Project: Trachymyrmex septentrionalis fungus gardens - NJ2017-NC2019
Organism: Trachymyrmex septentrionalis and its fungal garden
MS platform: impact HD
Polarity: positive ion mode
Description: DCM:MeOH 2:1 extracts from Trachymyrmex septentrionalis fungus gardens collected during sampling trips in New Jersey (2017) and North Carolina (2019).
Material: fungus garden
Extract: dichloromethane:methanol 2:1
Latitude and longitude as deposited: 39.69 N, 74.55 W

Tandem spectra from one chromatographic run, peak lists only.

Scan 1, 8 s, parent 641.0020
338.488   20, 602.021   100, 603.019   14, 640.999   23

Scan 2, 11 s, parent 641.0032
317.487   12, 602.018   100

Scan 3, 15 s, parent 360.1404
68.994   8, 80.997   7, 84.992   100, 85.995   5, 87.008   4, 91.004   8, 96.994   37, 99.010   11, 108.997   20, 115.008   10, 127.009   72, 145.023   73, 146.026   4, 163.035   15

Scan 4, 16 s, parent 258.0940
86.061   25, 98.950   15, 104.074   64, 105.078   3, 118.055   2, 124.009   9, 124.970   100, 125.973   2, 142.983   2, 166.038   11, 184.051   61, 185.054   3, 258.093   3

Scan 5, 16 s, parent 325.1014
68.995   8, 84.008   4, 84.992   78, 96.994   27, 99.011   7, 108.997   16, 115.009   6, 127.009   28, 145.022   30, 163.035   7, 172.026   6, 174.054   5, 175.034   100, 192.066   10

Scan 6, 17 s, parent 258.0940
71.036   4, 84.007   4, 86.061   28, 98.950   18, 104.011   4, 104.074   71, 118.054   7, 124.009   45, 124.970   100, 125.010   4, 142.984   4, 166.037   6, 184.051   70, 185.054   4

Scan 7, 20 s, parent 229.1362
70.025   8, 84.044   4, 96.046   7, 112.015   4, 114.024   11, 116.039   6, 124.045   4, 126.023   3, 142.059   100, 143.062   8, 155.948   3, 229.136   84

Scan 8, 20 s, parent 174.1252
70.026   26, 71.022   6, 84.046   4, 86.024   12, 87.010   8, 87.978   4, 97.031   8, 112.056   4, 174.125   100

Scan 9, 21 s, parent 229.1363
70.027   19, 84.008   3, 84.046   4, 96.047   6, 98.026   4, 114.024   13, 114.059   6, 116.040   5, 124.045   7, 138.027   4, 142.059   91, 143.062   7, 165.074   3, 229.137   100

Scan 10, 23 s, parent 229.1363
70.027   14, 84.045   3, 86.024   4, 96.047   5, 105.039   4, 114.023   10, 114.058   7, 124.046   5, 142.059   100, 143.063   5, 157.025   3, 170.056   5, 172.073   5, 229.136   83

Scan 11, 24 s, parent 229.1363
70.026   14, 96.046   4, 114.025   6, 114.061   5, 116.038   7, 124.047   5, 142.059   100, 143.060   5, 170.058   3, 229.136   88

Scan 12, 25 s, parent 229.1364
70.026   17, 96.047   6, 98.027   2, 114.023   8, 114.062   4, 116.040   4, 124.045   4, 126.059   2, 142.059   100, 143.062   4, 229.136   77
